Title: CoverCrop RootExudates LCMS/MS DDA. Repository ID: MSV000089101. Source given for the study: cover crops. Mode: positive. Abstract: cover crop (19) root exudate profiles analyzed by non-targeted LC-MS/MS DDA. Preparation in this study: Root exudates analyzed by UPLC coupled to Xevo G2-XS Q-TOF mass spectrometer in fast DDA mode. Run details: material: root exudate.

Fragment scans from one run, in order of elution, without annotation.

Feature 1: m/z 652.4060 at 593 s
peak	mass	Intensity (%)
1	125.000	2
2	125.005	2
3	184.074	100
4	185.084	5
5	306.252	2
6	521.247	2
7	554.153	3
8	652.406	10

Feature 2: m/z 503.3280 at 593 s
peak	mass	Intensity (%)
1	116.078	12
2	119.088	10
3	147.117	15
4	151.096	38
5	157.103	11
6	195.040	11
7	222.128	10
8	232.905	14
9	301.079	11
10	308.080	13
11	341.207	12
12	380.128	12
13	381.136	17
14	422.145	40
15	463.150	20
16	463.202	13
17	486.328	12
18	503.335	100

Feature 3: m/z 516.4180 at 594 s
peak	mass	Intensity (%)
1	105.074	2
2	149.033	2
3	213.168	3
4	232.178	4
5	235.062	3
6	239.151	2
7	339.172	3
8	352.142	3
9	459.301	3
10	498.434	100
11	499.435	24
12	499.456	9

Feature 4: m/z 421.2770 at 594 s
peak	mass	Intensity (%)
1	142.940	100
2	151.073	7
3	177.054	8
4	192.138	7
5	206.809	8
6	259.133	11
7	339.161	89
8	340.163	19
9	340.306	13
10	341.263	10
11	345.108	8
12	374.306	13
13	375.308	10
14	380.101	8
15	381.173	13
16	381.204	13
17	381.225	10
18	404.211	8

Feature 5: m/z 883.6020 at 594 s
peak	mass	Intensity (%)
1	107.969	3
2	303.093	3
3	401.818	3
4	496.305	3
5	515.177	4
6	534.026	5
7	537.204	3
8	567.263	3
9	712.223	3
10	738.368	3
11	745.308	3
12	759.161	4
13	843.037	3
14	846.458	3
15	864.387	3
16	865.974	3
17	873.450	3
18	883.600	100

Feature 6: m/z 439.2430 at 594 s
peak	mass	Intensity (%)
1	125.109	10
2	137.100	12
3	184.895	11
4	217.205	11
5	237.211	31
6	270.178	9
7	279.170	9
8	316.185	16
9	317.160	100
10	317.176	18
11	319.236	15
12	339.167	11
13	357.137	10
14	358.260	9
15	365.311	19
16	371.172	10
17	398.293	11
18	399.299	10

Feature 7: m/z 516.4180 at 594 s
peak	mass	Intensity (%)
1	151.085	3
2	198.139	3
3	207.179	2
4	279.029	2
5	301.240	3
6	338.225	3
7	353.124	2
8	371.369	4
9	382.318	2
10	412.375	4
11	436.150	3
12	477.303	4
13	498.432	100
14	499.435	38
15	499.469	3

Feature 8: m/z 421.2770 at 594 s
peak	mass	Intensity (%)
1	142.934	19
2	142.942	56
3	143.926	3
4	173.080	3
5	229.128	4
6	241.126	4
7	263.177	9
8	264.149	4
9	264.195	4
10	277.059	4
11	335.190	3
12	339.161	100
13	340.165	27
14	381.164	5
15	381.212	6
16	381.234	5
17	403.200	3
18	403.353	5

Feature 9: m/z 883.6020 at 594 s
peak	mass	Intensity (%)
1	123.114	5
2	225.085	4
3	332.161	4
4	371.156	5
5	480.284	4
6	539.084	6
7	570.032	4
8	571.243	9
9	652.248	10
10	671.282	4
11	721.751	7
12	768.751	5
13	778.268	4
14	802.968	4
15	803.836	7
16	842.931	4
17	843.024	5
18	883.594	100

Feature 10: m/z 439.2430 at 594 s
peak	mass	Intensity (%)
1	105.965	5
2	110.061	4
3	128.066	5
4	161.978	10
5	183.053	4
6	190.070	7
7	219.191	5
8	280.241	13
9	317.164	100
10	319.170	5
11	340.189	10
12	341.145	4
13	358.191	4
14	358.213	4
15	399.210	8
16	399.290	6
17	412.286	5
18	422.304	5

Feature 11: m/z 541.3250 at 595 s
peak	mass	Intensity (%)
1	111.041	49
2	133.093	71
3	242.193	76
4	253.069	53
5	276.144	51
6	291.190	76
7	292.273	69
8	295.338	56
9	327.153	93
10	360.715	49
11	369.134	49
12	380.202	49
13	401.242	51
14	442.800	73
15	464.217	58
16	489.323	100
17	501.101	60
18	503.320	56

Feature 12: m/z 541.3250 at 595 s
peak	mass	Intensity (%)
1	127.042	29
2	223.918	32
3	229.047	36
4	263.041	55
5	263.888	26
6	268.133	31
7	279.104	32
8	307.134	28
9	339.163	29
10	372.794	32
11	378.140	26
12	441.817	100
13	442.295	35
14	442.799	26
15	442.813	59
16	484.180	29
17	501.332	45
18	513.319	27

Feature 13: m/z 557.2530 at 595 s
peak	mass	Intensity (%)
1	89.061	39
2	111.083	59
3	133.054	41
4	177.108	55
5	239.178	41
6	263.082	78
7	315.156	55
8	367.186	43
9	373.243	100
10	380.750	39
11	405.213	43
12	407.208	39
13	455.259	39
14	465.245	47
15	471.502	47
16	481.974	39
17	486.928	53
18	515.205	55

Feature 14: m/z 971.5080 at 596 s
peak	mass	Intensity (%)
1	165.103	1
2	339.149	3
3	355.115	1
4	562.183	1
5	655.330	14
6	655.360	2
7	656.315	1
8	656.331	2
9	667.434	1
10	708.500	2
11	727.222	1
12	803.118	1
13	803.434	3
14	945.965	2
15	953.415	1
16	957.788	1
17	963.725	1
18	971.495	100

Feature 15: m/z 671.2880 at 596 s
peak	mass	Intensity (%)
1	102.052	4
2	105.076	3
3	133.086	4
4	139.077	4
5	225.137	3
6	261.937	6
7	295.150	3
8	339.156	5
9	349.257	3
10	351.195	3
11	355.135	100
12	356.138	11
13	376.821	3
14	541.393	3
15	544.083	3
16	579.945	5
17	631.378	4
18	671.286	7

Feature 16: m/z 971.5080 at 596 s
peak	mass	Intensity (%)
1	219.146	1
2	288.130	1
3	330.071	1
4	339.160	6
5	455.143	1
6	459.127	1
7	462.267	1
8	565.241	1
9	655.332	11
10	656.330	2
11	657.323	1
12	661.391	2
13	681.300	1
14	759.902	1
15	781.388	1
16	858.982	1
17	893.712	1
18	971.496	100

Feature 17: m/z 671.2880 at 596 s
peak	mass	Intensity (%)
1	119.096	4
2	234.169	3
3	267.193	3
4	289.208	2
5	327.258	3
6	339.157	4
7	353.264	2
8	355.054	2
9	355.134	100
10	356.133	6
11	356.157	4
12	404.120	3
13	486.398	3
14	551.342	4
15	566.306	11
16	589.242	2
17	630.381	2
18	631.356	3

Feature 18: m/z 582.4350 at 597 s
peak	mass	Intensity (%)
1	129.096	52
2	256.125	65
3	282.282	52
4	305.254	60
5	311.151	38
6	340.086	37
7	354.951	40
8	408.357	73
9	423.258	38
10	432.231	100
11	438.344	44
12	440.133	37
13	464.399	40
14	493.252	41
15	493.313	38
16	530.723	48
17	538.310	38
18	566.493	38

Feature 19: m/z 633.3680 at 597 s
peak	mass	Intensity (%)
1	89.064	58
2	147.102	100
3	165.096	64
4	166.092	67
5	229.051	73
6	251.230	73
7	313.070	79
8	333.275	64
9	373.229	67
10	389.160	67
11	439.356	82
12	509.737	61
13	512.099	100
14	529.282	64
15	575.844	91
16	585.244	64
17	593.262	70
18	616.262	61

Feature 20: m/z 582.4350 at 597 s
peak	mass	Intensity (%)
1	109.100	74
2	145.100	31
3	170.111	31
4	196.111	100
5	210.087	51
6	210.097	68
7	311.159	45
8	336.284	37
9	339.145	68
10	389.336	33
11	399.026	41
12	433.228	38
13	454.112	32
14	482.395	44
15	512.423	53
16	540.326	37
17	547.292	51
18	564.302	46

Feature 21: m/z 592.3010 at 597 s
peak	mass	Intensity (%)
1	117.083	12
2	205.150	24
3	238.180	13
4	251.186	12
5	321.244	13
6	339.146	12
7	411.220	12
8	422.164	25
9	439.228	46
10	450.204	13
11	467.202	16
12	472.207	15
13	534.528	16
14	548.350	13
15	552.131	23
16	552.224	13
17	574.440	13
18	592.310	100

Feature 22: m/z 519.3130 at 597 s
peak	mass	Intensity (%)
1	143.083	46
2	207.064	61
3	252.081	44
4	268.159	100
5	271.169	50
6	281.129	41
7	304.261	48
8	321.152	43
9	339.150	52
10	356.087	65
11	356.148	56
12	421.296	44
13	447.299	43
14	458.307	67
15	461.152	91
16	479.324	87
17	484.340	82
18	501.304	56

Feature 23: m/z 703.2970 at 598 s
peak	mass	Intensity (%)
1	207.059	7
2	216.099	8
3	254.154	7
4	355.140	32
5	356.141	11
6	356.420	10
7	371.162	13
8	372.112	8
9	387.132	67
10	387.143	100
11	388.152	10
12	389.143	9
13	421.259	9
14	588.022	9
15	619.160	10
16	620.395	8
17	627.651	9
18	635.197	7

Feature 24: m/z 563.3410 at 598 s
peak	mass	Intensity (%)
1	127.078	30
2	152.074	100
3	225.169	29
4	241.100	31
5	363.193	30
6	367.297	34
7	379.255	34
8	380.254	33
9	417.281	34
10	439.783	41
11	441.823	96
12	446.267	30
13	447.206	34
14	466.230	77
15	470.198	30
16	487.306	30
17	505.331	34
18	506.284	47

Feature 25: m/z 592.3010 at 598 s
peak	mass	Intensity (%)
1	118.067	72
2	123.120	61
3	199.052	56
4	215.054	78
5	280.110	83
6	295.172	53
7	316.220	100
8	351.213	67
9	355.091	75
10	370.179	81
11	371.183	75
12	375.202	69
13	401.165	53
14	407.216	56
15	408.214	67
16	552.284	53
17	574.380	56
18	575.315	61

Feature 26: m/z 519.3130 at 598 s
peak	mass	Intensity (%)
1	117.091	30
2	121.102	35
3	147.109	33
4	150.029	48
5	194.092	42
6	245.157	30
7	259.176	100
8	263.035	30
9	328.270	51
10	374.207	59
11	392.159	33
12	410.238	41
13	424.711	48
14	428.398	39
15	438.162	67
16	449.239	30
17	459.355	39
18	483.170	35

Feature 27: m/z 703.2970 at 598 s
peak	mass	Intensity (%)
1	219.132	15
2	311.149	13
3	355.136	61
4	370.183	14
5	387.130	100
6	387.145	97
7	388.144	44
8	465.236	24
9	559.307	17
10	575.154	19
11	621.343	13
12	655.540	17
13	657.421	23
14	662.406	15
15	663.044	20
16	663.385	13
17	676.413	52
18	686.362	17

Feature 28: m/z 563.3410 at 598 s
peak	mass	Intensity (%)
1	143.076	50
2	155.095	35
3	185.046	56
4	186.080	35
5	203.012	44
6	203.093	41
7	233.158	34
8	267.136	35
9	291.128	35
10	305.073	53
11	312.174	35
12	396.286	41
13	417.245	37
14	441.803	100
15	478.323	40
16	485.311	38
17	517.411	62
18	527.419	52

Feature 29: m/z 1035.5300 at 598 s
peak	mass	Intensity (%)
1	343.212	3
2	639.963	3
3	687.331	7
4	692.451	5
5	704.321	4
6	719.345	18
7	752.583	3
8	762.217	3
9	779.378	3
10	835.407	3
11	889.374	2
12	926.107	3
13	955.570	2
14	971.605	3
15	993.888	3
16	996.253	3
17	1027.534	2
18	1035.515	100

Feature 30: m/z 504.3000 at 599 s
peak	mass	Intensity (%)
1	227.200	6
2	261.127	8
3	316.116	6
4	325.067	6
5	344.192	11
6	346.055	7
7	381.116	36
8	382.144	11
9	383.103	6
10	390.104	5
11	405.322	6
12	422.133	36
13	422.154	62
14	423.154	16
15	424.132	26
16	424.147	100
17	463.254	6
18	487.330	6

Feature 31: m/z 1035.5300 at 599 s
peak	mass	Intensity (%)
1	133.088	16
2	281.149	17
3	508.999	20
4	531.164	16
5	531.273	16
6	687.316	80
7	719.323	100
8	720.348	17
9	724.844	37
10	753.350	18
11	791.265	29
12	816.284	51
13	913.047	19
14	920.301	41
15	926.858	21
16	956.575	40
17	986.196	25
18	1033.522	17

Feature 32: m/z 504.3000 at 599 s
peak	mass	Intensity (%)
1	175.153	6
2	243.050	5
3	261.112	7
4	303.169	7
5	381.112	9
6	381.124	13
7	382.127	19
8	383.120	17
9	422.128	14
10	422.150	48
11	422.169	13
12	422.345	5
13	423.144	13
14	424.144	100
15	424.165	16
16	440.189	5
17	447.156	7
18	457.230	6

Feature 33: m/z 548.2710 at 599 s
peak	mass	Intensity (%)
1	80.947	29
2	89.065	43
3	99.990	35
4	181.870	32
5	211.055	49
6	261.163	30
7	275.003	100
8	283.136	32
9	311.184	33
10	374.376	33
11	404.262	32
12	407.246	44
13	426.130	74
14	426.180	29
15	485.408	64
16	490.339	62
17	507.237	65
18	508.301	69

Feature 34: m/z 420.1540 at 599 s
peak	mass	Intensity (%)
1	140.041	2
2	142.935	9
3	142.941	27
4	231.103	2
5	237.081	2
6	261.182	3
7	265.215	3
8	312.665	7
9	320.228	4
10	339.158	100
11	341.271	62
12	348.245	4
13	367.871	3
14	375.184	2
15	390.300	2
16	391.185	7
17	392.208	4
18	415.094	3

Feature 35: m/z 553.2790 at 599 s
peak	mass	Intensity (%)
1	105.074	5
2	123.050	5
3	138.059	11
4	138.073	7
5	139.068	5
6	153.126	5
7	227.205	100
8	237.107	8
9	238.117	14
10	239.124	5
11	326.307	5
12	339.182	9
13	427.318	5
14	432.126	16
15	471.231	5
16	473.353	5
17	512.303	5
18	535.253	7

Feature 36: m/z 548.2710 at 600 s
peak	mass	Intensity (%)
1	207.103	35
2	265.136	88
3	342.279	59
4	349.197	35
5	367.239	67
6	375.228	72
7	375.257	38
8	407.793	32
9	416.252	29
10	425.139	28
11	425.160	60
12	426.152	100
13	434.267	32
14	466.244	33
15	494.364	40
16	505.304	49
17	506.712	39
18	530.387	29

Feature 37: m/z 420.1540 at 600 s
peak	mass	Intensity (%)
1	107.084	2
2	142.939	13
3	146.979	4
4	153.138	5
5	191.096	2
6	192.110	2
7	209.110	3
8	219.015	4
9	245.932	2
10	265.157	4
11	321.149	2
12	338.213	3
13	338.278	3
14	338.304	5
15	339.157	69
16	341.267	100
17	376.152	6
18	391.181	4

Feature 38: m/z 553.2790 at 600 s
peak	mass	Intensity (%)
1	138.065	10
2	203.133	5
3	227.194	54
4	227.204	100
5	233.121	6
6	237.122	7
7	238.125	18
8	239.135	8
9	269.141	5
10	328.201	6
11	337.197	9
12	355.158	9
13	369.123	9
14	398.212	6
15	454.252	10
16	482.282	9
17	512.095	5
18	553.274	7

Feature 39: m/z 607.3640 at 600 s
peak	mass	Intensity (%)
1	74.104	78
2	117.963	39
3	123.116	44
4	219.226	46
5	226.111	43
6	231.133	39
7	258.109	44
8	301.075	46
9	320.162	56
10	329.263	44
11	348.215	87
12	363.293	44
13	404.012	78
14	436.327	54
15	463.728	54
16	525.245	100
17	565.310	41
18	568.224	54

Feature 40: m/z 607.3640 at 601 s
peak	mass	Intensity (%)
1	136.136	82
2	183.027	40
3	199.024	50
4	251.095	42
5	309.185	48
6	367.250	44
7	372.176	48
8	388.156	48
9	389.655	100
10	439.345	48
11	465.282	62
12	465.535	68
13	509.254	72
14	518.796	50
15	564.352	56
16	566.292	66
17	567.339	56
18	571.211	62

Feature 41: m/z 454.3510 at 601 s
peak	mass	Intensity (%)
1	77.038	4
2	89.059	4
3	101.110	4
4	133.083	4
5	133.090	6
6	161.130	3
7	235.129	4
8	253.184	3
9	333.141	4
10	337.047	4
11	371.158	9
12	371.173	8
13	372.099	3
14	372.164	100
15	373.153	17
16	373.171	23
17	394.385	3
18	398.341	5

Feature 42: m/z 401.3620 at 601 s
peak	mass	Intensity (%)
1	149.092	15
2	165.087	12
3	166.085	11
4	174.117	10
5	191.107	17
6	237.235	100
7	238.246	11
8	246.189	11
9	255.073	9
10	255.123	19
11	313.214	12
12	319.282	16
13	319.299	23
14	320.304	10
15	360.192	11
16	361.163	30
17	361.240	16
18	382.291	15

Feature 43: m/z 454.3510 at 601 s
peak	mass	Intensity (%)
1	89.057	4
2	89.062	9
3	133.088	8
4	133.095	10
5	139.083	5
6	187.146	3
7	249.115	7
8	299.178	4
9	308.278	5
10	314.172	4
11	333.133	4
12	343.143	7
13	371.162	22
14	371.181	10
15	372.127	3
16	372.167	100
17	373.166	59
18	413.273	5

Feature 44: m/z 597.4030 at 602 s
peak	mass	Intensity (%)
1	109.109	7
2	133.083	6
3	133.109	5
4	227.202	100
5	228.208	24
6	257.147	3
7	270.876	5
8	278.230	3
9	371.168	6
10	448.268	4
11	456.372	3
12	456.388	4
13	457.383	6
14	508.197	4
15	537.228	4
16	539.322	19
17	556.386	3
18	558.272	5

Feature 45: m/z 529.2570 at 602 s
peak	mass	Intensity (%)
1	123.044	9
2	138.066	7
3	206.060	3
4	210.085	15
5	214.098	5
6	295.134	3
7	313.141	2
8	315.168	3
9	327.797	6
10	364.173	3
11	365.146	100
12	366.158	19
13	371.163	2
14	383.146	3
15	383.168	3
16	406.188	13
17	407.178	3
18	429.212	4

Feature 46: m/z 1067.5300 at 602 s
peak	mass	Intensity (%)
1	241.137	5
2	372.164	4
3	395.229	8
4	700.387	9
5	707.345	4
6	710.671	4
7	719.322	5
8	735.332	7
9	743.390	5
10	879.351	5
11	886.735	4
12	889.922	7
13	942.148	4
14	981.081	6
15	983.746	5
16	995.469	7
17	1048.884	7
18	1067.521	100

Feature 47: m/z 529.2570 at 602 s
peak	mass	Intensity (%)
1	110.029	6
2	110.040	8
3	123.045	6
4	138.064	6
5	210.081	4
6	210.089	11
7	214.102	4
8	277.209	3
9	315.159	3
10	353.178	3
11	365.148	100
12	365.174	11
13	366.149	18
14	381.249	3
15	383.161	5
16	384.174	4
17	406.169	13
18	407.185	6

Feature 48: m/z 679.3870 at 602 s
peak	mass	Intensity (%)
1	157.090	52
2	237.075	33
3	259.048	43
4	263.194	33
5	267.120	46
6	272.073	33
7	372.130	40
8	372.188	49
9	373.147	60
10	397.035	33
11	397.274	79
12	453.211	41
13	485.855	100
14	509.338	38
15	528.258	36
16	552.304	43
17	612.151	35
18	661.407	78

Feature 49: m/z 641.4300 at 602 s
peak	mass	Intensity (%)
1	97.105	4
2	133.084	7
3	177.108	4
4	227.195	38
5	227.206	100
6	228.200	20
7	315.029	4
8	373.187	6
9	381.175	10
10	393.176	10
11	417.305	4
12	597.429	4
13	598.481	6
14	601.147	5
15	601.217	9
16	606.344	10
17	625.246	5
18	641.422	13

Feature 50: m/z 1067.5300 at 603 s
peak	mass	Intensity (%)
1	226.129	11
2	371.156	2
3	523.311	5
4	572.137	2
5	707.470	3
6	719.357	11
7	719.469	2
8	720.346	5
9	721.490	4
10	797.301	2
11	799.171	3
12	805.612	2
13	821.217	2
14	959.465	3
15	1012.101	3
16	1049.721	4
17	1061.297	6
18	1067.520	100

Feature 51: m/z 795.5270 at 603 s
peak	mass	Intensity (%)
1	359.157	1
2	453.126	1
3	499.291	1
4	612.406	1
5	713.317	4
6	713.365	1
7	714.314	1
8	714.338	1
9	715.325	1
10	755.299	1
11	795.527	100

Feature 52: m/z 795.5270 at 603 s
peak	mass	Intensity (%)
1	465.326	1
2	713.321	4
3	714.317	1
4	714.343	1
5	715.346	1
6	795.517	100

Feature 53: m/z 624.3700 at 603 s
peak	mass	Intensity (%)
1	125.093	5
2	171.102	4
3	184.079	3
4	227.126	8
5	257.253	3
6	364.262	3
7	365.152	3
8	371.159	3
9	379.197	4
10	405.145	3
11	454.303	6
12	483.369	100
13	483.394	8
14	484.370	26
15	484.395	12
16	542.090	3
17	543.395	4
18	593.275	3

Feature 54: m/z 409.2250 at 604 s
peak	mass	Intensity (%)
1	86.102	5
2	103.037	4
3	131.085	4
4	142.934	10
5	142.939	23
6	197.199	4
7	209.104	5
8	227.209	3
9	277.133	4
10	303.168	6
11	317.163	5
12	321.189	4
13	339.206	4
14	351.153	4
15	369.172	100
16	371.199	4
17	391.205	5
18	392.333	4

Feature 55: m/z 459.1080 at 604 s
peak	mass	Intensity (%)
1	83.082	69
2	107.050	39
3	107.088	71
4	125.942	37
5	137.130	37
6	171.101	51
7	215.041	65
8	237.124	39
9	286.140	59
10	299.232	45
11	316.197	65
12	337.173	41
13	417.212	47
14	418.374	41
15	441.244	41
16	441.343	100
17	442.420	41
18	450.706	39

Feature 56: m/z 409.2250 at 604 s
peak	mass	Intensity (%)
1	69.070	4
2	119.087	4
3	131.085	4
4	136.073	7
5	166.088	17
6	203.051	4
7	207.106	14
8	227.204	10
9	227.210	5
10	267.022	5
11	277.140	6
12	310.162	4
13	317.239	4
14	345.103	5
15	369.128	4
16	369.170	100
17	381.208	4
18	390.746	8

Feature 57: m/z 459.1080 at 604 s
peak	mass	Intensity (%)
1	107.084	68
2	134.110	51
3	158.915	63
4	223.073	61
5	253.044	100
6	277.163	51
7	294.121	51
8	311.181	76
9	334.841	61
10	341.338	78
11	377.187	73
12	378.324	61
13	383.270	85
14	403.215	51
15	413.204	54
16	417.286	78
17	419.251	51
18	427.287	56

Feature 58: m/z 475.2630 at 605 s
peak	mass	Intensity (%)
1	122.031	44
2	128.077	73
3	129.102	41
4	227.193	49
5	234.109	68
6	261.163	75
7	267.138	59
8	293.209	37
9	295.928	46
10	306.149	100
11	307.134	41
12	333.247	58
13	352.173	49
14	352.185	59
15	353.170	46
16	411.058	46
17	434.251	39
18	459.367	39

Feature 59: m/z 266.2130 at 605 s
peak	mass	Intensity (%)
1	80.977	36
2	93.011	25
3	96.051	21
4	97.099	21
5	98.982	100
6	98.987	19
7	124.090	33
8	137.064	35
9	138.124	21
10	144.064	31
11	184.125	54
12	194.154	20
13	209.143	30
14	210.132	38
15	210.185	34
16	211.095	38
17	223.191	21
18	251.168	21

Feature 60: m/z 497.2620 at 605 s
peak	mass	Intensity (%)
1	103.079	23
2	133.084	12
3	199.117	12
4	201.136	21
5	208.110	15
6	270.140	18
7	282.142	14
8	286.153	13
9	311.207	16
10	319.216	28
11	371.166	93
12	371.182	20
13	372.164	31
14	376.205	19
15	377.197	34
16	377.208	34
17	433.389	13
18	497.256	100

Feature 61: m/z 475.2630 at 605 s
peak	mass	Intensity (%)
1	133.084	32
2	155.119	33
3	170.019	32
4	203.081	33
5	227.196	40
6	232.935	32
7	239.109	54
8	268.007	33
9	272.118	32
10	321.105	33
11	329.168	32
12	351.172	100
13	352.175	38
14	373.728	52
15	377.208	48
16	402.758	32
17	415.251	36
18	435.264	44

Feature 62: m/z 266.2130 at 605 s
peak	mass	Intensity (%)
1	95.092	29
2	98.981	45
3	98.987	100
4	98.994	26
5	124.062	20
6	128.146	20
7	134.099	30
8	138.016	25
9	139.078	43
10	158.975	21
11	184.119	30
12	208.126	19
13	222.143	34
14	223.139	23
15	224.111	20
16	224.204	20
17	237.120	20
18	252.092	20

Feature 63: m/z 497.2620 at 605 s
peak	mass	Intensity (%)
1	89.065	62
2	173.040	66
3	182.976	30
4	257.152	25
5	267.048	58
6	302.168	22
7	333.150	19
8	352.112	32
9	371.158	100
10	371.174	34
11	371.194	21
12	372.173	20
13	377.184	21
14	381.272	29
15	395.374	36
16	424.280	22
17	457.483	21
18	497.260	85

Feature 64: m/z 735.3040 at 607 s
peak	mass	Intensity (%)
1	117.094	11
2	179.185	8
3	260.209	6
4	261.031	7
5	371.168	17
6	374.717	12
7	387.130	18
8	387.141	28
9	413.122	6
10	416.190	6
11	468.057	6
12	472.110	7
13	585.346	7
14	619.148	7
15	624.333	7
16	636.130	13
17	710.803	8
18	735.310	100

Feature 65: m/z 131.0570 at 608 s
peak	mass	Intensity (%)
1	65.041	13
2	69.996	18
3	81.947	7
4	83.932	6
5	91.054	100
6	92.057	12
7	92.064	10
8	97.956	23
9	98.959	38
10	98.968	9
11	99.963	6
12	100.966	18
13	115.053	28
14	116.072	8
15	124.963	37
16	124.970	80
17	128.064	14
18	129.072	14

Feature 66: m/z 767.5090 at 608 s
peak	mass	Intensity (%)
1	109.106	5
2	162.056	6
3	309.842	4
4	355.127	4
5	371.168	4
6	431.145	5
7	492.045	4
8	526.189	4
9	531.273	8
10	554.164	4
11	604.955	4
12	623.634	5
13	660.255	4
14	664.290	6
15	680.422	6
16	683.201	4
17	704.293	7
18	767.502	100

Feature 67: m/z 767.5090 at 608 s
peak	mass	Intensity (%)
1	121.098	2
2	340.205	3
3	381.132	2
4	404.190	2
5	405.251	3
6	412.686	3
7	421.218	3
8	454.245	3
9	467.357	3
10	489.082	3
11	507.715	3
12	539.736	3
13	649.331	2
14	652.360	2
15	722.450	4
16	726.269	3
17	727.354	2
18	767.514	100

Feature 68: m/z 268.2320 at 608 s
peak	mass	Intensity (%)
1	71.052	11
2	85.109	10
3	97.064	7
4	107.088	7
5	131.868	9
6	143.089	11
7	156.097	8
8	168.183	10
9	170.114	9
10	171.084	76
11	179.067	7
12	185.099	11
13	185.137	7
14	186.187	19
15	195.113	10
16	211.110	11
17	213.130	100
18	255.053	7

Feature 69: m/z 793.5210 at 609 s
peak	mass	Intensity (%)
1	281.125	3
2	371.164	6
3	374.740	3
4	401.119	3
5	418.948	4
6	566.247	4
7	647.769	11
8	674.321	3
9	676.549	5
10	695.362	3
11	713.210	4
12	713.297	3
13	713.320	7
14	729.846	3
15	736.337	3
16	748.240	3
17	771.345	3
18	793.530	100

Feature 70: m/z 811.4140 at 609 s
peak	mass	Intensity (%)
1	369.185	5
2	371.161	10
3	391.168	7
4	491.129	20
5	494.393	8
6	579.041	5
7	600.886	6
8	605.222	6
9	613.831	6
10	637.148	12
11	639.329	6
12	697.143	5
13	729.099	7
14	753.227	6
15	771.452	6
16	802.969	10
17	804.444	6
18	811.423	100

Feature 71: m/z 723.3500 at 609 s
peak	mass	Intensity (%)
1	289.131	8
2	303.230	9
3	371.158	4
4	372.159	4
5	409.251	3
6	501.398	8
7	516.279	4
8	538.169	7
9	596.221	4
10	635.385	5
11	641.941	4
12	650.115	4
13	651.953	6
14	655.366	4
15	669.210	4
16	683.024	4
17	683.055	4
18	723.351	100

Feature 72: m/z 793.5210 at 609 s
peak	mass	Intensity (%)
1	360.213	52
2	433.216	43
3	443.110	41
4	446.263	52
5	464.220	61
6	496.226	41
7	577.168	48
8	637.310	100
9	639.875	50
10	670.933	41
11	681.044	41
12	682.495	43
13	713.348	68
14	719.353	43
15	731.180	64
16	784.380	45
17	786.412	52
18	788.993	68

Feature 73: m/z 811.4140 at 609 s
peak	mass	Intensity (%)
1	135.074	24
2	155.116	20
3	284.115	19
4	296.126	41
5	340.114	19
6	371.172	19
7	371.226	21
8	429.122	19
9	437.243	26
10	461.272	21
11	468.222	21
12	555.271	32
13	591.192	29
14	610.845	100
15	725.016	35
16	753.980	22
17	765.412	21
18	796.069	20

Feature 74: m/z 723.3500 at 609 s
peak	mass	Intensity (%)
1	133.085	3
2	331.148	3
3	379.189	4
4	425.335	3
5	433.212	3
6	437.235	3
7	507.088	3
8	513.679	3
9	535.271	3
10	537.207	3
11	556.000	5
12	569.212	3
13	597.950	3
14	601.148	3
15	607.277	3
16	682.398	3
17	706.548	3
18	723.354	100
